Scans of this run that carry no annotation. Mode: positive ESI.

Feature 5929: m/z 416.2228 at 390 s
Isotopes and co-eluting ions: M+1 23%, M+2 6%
strong (>30%): 70.065 101.067 101.076 112.081 114.049 114.061 129.051 156.078 175.121 226.128 260.035 268.133 269.114 286.150 286.160 303.164 374.204

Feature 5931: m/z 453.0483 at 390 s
strong (>30%): 147.070 176.985 194.986 195.004 211.151 214.948 216.014 216.033 226.113 238.045 244.117 244.134 257.977 275.999 317.714 424.316

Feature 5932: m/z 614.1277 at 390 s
strong (>30%): 377.088 437.075 614.130
medium (5-30%): 200.032 216.024 260.020 275.992 377.113 389.043 397.977 397.997 415.244 483.716 553.034

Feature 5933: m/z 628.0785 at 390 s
strong (>30%): 391.011 391.042 391.053 391.122 411.955 473.006 473.064
medium (5-30%): 391.078 411.983 415.250 473.018 473.042

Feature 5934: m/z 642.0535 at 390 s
strong (>30%): 280.083 405.017 405.048 405.178 425.944 486.964 487.001 642.060
medium (5-30%): 280.112 389.030 405.147 421.103 425.913

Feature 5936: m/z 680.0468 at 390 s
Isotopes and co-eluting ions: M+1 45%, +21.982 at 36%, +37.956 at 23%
strong (>30%): 350.999 351.023 430.947 544.987 680.046
medium (5-30%): 70.065 280.076 291.968 332.969 374.006 374.019 412.948 430.965 526.955 526.971 527.010 621.238 647.963 662.049

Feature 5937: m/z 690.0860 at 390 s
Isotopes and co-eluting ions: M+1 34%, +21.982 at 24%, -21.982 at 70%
strong (>30%): 260.022 275.997 437.072 453.035 453.059 555.038 680.028 690.083

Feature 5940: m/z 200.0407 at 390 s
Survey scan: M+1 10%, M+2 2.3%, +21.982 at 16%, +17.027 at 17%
strong (>30%): 62.977 70.060 81.039 98.970 129.099 137.074

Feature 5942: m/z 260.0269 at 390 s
strong (>30%): 70.063 104.110 106.107 124.939 125.000 198.972
medium (5-30%): 60.077 71.077 84.077 86.096 98.977 105.108 106.120 124.929 125.995 126.997 167.970 167.989 168.065

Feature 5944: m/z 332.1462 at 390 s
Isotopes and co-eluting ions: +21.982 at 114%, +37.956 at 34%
strong (>30%): 104.103
medium (5-30%): 60.080 86.093 86.101 124.994 125.003 148.064 184.078 332.151

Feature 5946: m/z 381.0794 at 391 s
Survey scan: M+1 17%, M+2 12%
strong (>30%): 182.025 274.060 381.080
medium (5-30%): 104.109 168.018

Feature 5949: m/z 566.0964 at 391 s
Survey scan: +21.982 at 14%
strong (>30%): 370.048 389.040 411.031
medium (5-30%): 86.096 200.042 411.005 411.065 450.034

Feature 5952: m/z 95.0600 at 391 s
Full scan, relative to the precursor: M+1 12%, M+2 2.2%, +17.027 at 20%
strong (>30%): 54.033 68.049

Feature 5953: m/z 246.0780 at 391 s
strong (>30%): 61.005 61.011 68.048 70.068 72.077 84.077 89.039 98.061 100.074 108.083 130.083 136.067 174.060 204.091

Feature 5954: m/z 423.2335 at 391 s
strong (>30%): 266.125 308.134 391.055 423.228

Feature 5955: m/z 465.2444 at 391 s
strong (>30%): 70.058 70.066 401.213

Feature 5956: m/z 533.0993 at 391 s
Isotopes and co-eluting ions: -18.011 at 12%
strong (>30%): 104.101 104.113 200.040 280.086 296.054 296.066

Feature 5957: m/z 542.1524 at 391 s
strong (>30%): 200.036 280.093
medium (5-30%): 200.052 428.023

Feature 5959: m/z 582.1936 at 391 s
strong (>30%): 389.040 405.047 405.129 405.149 427.015
medium (5-30%): 200.042 263.160 375.137 397.114 404.988 405.061 407.191 427.027 509.115 564.249

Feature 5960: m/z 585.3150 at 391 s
strong (>30%): 568.286 582.249 583.477

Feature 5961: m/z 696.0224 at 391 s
strong (>30%): 560.940 560.983 581.815 582.340 696.016
medium (5-30%): 104.047 201.108 366.949 514.194 560.956 581.771 582.273 596.306

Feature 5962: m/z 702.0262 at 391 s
strong (>30%): 702.024
medium (5-30%): 280.081 350.999 374.008 374.041

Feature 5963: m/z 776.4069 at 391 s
strong (>30%): 591.348 702.031

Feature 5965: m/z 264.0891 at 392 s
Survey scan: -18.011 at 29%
strong (>30%): 56.048 61.009 68.049 70.062 72.044 75.027 86.058 87.027 89.031 98.054 106.063 106.072 109.060 116.068 130.069 133.036 136.076 136.082 144.068 144.081 152.068 155.087 158.068 160.078 172.073 176.072 176.081 200.072

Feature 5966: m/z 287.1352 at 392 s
strong (>30%): 70.061 70.071 145.056 155.084

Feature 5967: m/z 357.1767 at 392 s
strong (>30%): 70.065 84.083 116.074 127.087 155.086 183.141 185.092 195.002 216.020 229.162 242.112 250.096

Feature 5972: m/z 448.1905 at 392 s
strong (>30%): 200.038 205.988 221.008 259.121 284.105 293.033 301.144

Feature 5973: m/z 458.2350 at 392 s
strong (>30%): 104.109 105.103 221.014 222.011 280.076 280.095 281.079 281.093 343.156 361.179 361.195

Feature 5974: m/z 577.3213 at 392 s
strong (>30%): 200.038 280.086 280.102 400.077

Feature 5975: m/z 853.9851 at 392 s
strong (>30%): 853.992
medium (5-30%): 440.159

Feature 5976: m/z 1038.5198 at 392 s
strong (>30%): 853.996 1035.305

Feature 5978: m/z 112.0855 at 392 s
strong (>30%): 82.051 83.059 95.062

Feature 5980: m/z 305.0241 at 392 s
strong (>30%): 72.082

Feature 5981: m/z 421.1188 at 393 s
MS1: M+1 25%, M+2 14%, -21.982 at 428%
strong (>30%): 140.022 205.082 235.008 235.060 245.055 331.061 331.089 391.103 391.130 403.110

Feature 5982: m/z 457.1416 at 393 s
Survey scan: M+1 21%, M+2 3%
strong (>30%): 104.103 221.014 280.083
medium (5-30%): 143.029 198.974 200.024 200.046 221.041

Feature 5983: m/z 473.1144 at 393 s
strong (>30%): 104.100 104.112 221.020 236.996 280.088 296.064 413.014
medium (5-30%): 200.032 214.054 236.981 237.005 296.081 391.044 455.257

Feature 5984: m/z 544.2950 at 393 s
strong (>30%): 136.061 200.038 348.075 367.116 389.043 389.060
medium (5-30%): 169.124 197.135 200.048 348.086 361.171 389.071 526.226 544.288

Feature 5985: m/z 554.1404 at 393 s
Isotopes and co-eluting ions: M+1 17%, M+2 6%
strong (>30%): 200.026 200.044 377.102 399.060
medium (5-30%): 554.135

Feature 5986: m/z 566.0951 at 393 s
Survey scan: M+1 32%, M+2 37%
strong (>30%): 389.035 411.020 411.040 566.101
medium (5-30%): 200.032 370.038 416.141 536.188

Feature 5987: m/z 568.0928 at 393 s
strong (>30%): 391.050 413.025
medium (5-30%): 347.056

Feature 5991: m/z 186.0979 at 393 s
strong (>30%): 58.071 81.048 82.047 118.997 123.066 151.057

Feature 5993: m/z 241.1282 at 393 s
strong (>30%): 83.050 98.973 109.071 110.070 124.083 136.094 156.080

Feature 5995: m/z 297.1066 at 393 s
strong (>30%): 88.014 104.104 105.105 116.049 119.043 136.066

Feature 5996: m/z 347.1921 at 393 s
strong (>30%): 60.040 84.077 122.028 129.110 130.081 147.045 178.050 183.073 192.073 259.139

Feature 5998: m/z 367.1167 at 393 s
strong (>30%): 168.002 367.118
medium (5-30%): 104.991 146.016 150.976 165.991 205.074 250.065 260.040 262.051 277.069 323.079
weak (<5%): 104.008 166.998 178.982 188.036 196.008 233.026 235.043 235.055 250.047 277.058 279.089 294.061 321.066 323.094

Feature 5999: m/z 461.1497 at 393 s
strong (>30%): 175.999 200.034 200.048 431.134 431.163 443.127 443.135

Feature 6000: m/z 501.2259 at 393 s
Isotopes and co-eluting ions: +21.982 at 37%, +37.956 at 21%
strong (>30%): 70.062 106.049 155.084 200.036 260.117 260.146 317.148 329.146 426.185

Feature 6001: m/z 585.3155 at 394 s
strong (>30%): 200.040 200.133 204.095 280.086 280.104 301.163 339.200 357.176 408.042 438.259 497.097 541.165 568.292

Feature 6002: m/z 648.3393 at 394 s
strong (>30%): 70.067 104.103 427.140 461.176 493.063 493.085 604.304

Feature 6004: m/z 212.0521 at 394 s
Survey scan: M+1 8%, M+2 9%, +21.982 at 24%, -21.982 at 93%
strong (>30%): 95.063

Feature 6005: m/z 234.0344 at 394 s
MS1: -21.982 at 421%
strong (>30%): 58.991 62.981 111.038 123.050 123.060 155.075 170.060

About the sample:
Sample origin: Homo sapiens
Mass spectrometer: ABI Sciex 6600 TripleTOF
Genotype: wild type
Material: Cultured cells
Strain: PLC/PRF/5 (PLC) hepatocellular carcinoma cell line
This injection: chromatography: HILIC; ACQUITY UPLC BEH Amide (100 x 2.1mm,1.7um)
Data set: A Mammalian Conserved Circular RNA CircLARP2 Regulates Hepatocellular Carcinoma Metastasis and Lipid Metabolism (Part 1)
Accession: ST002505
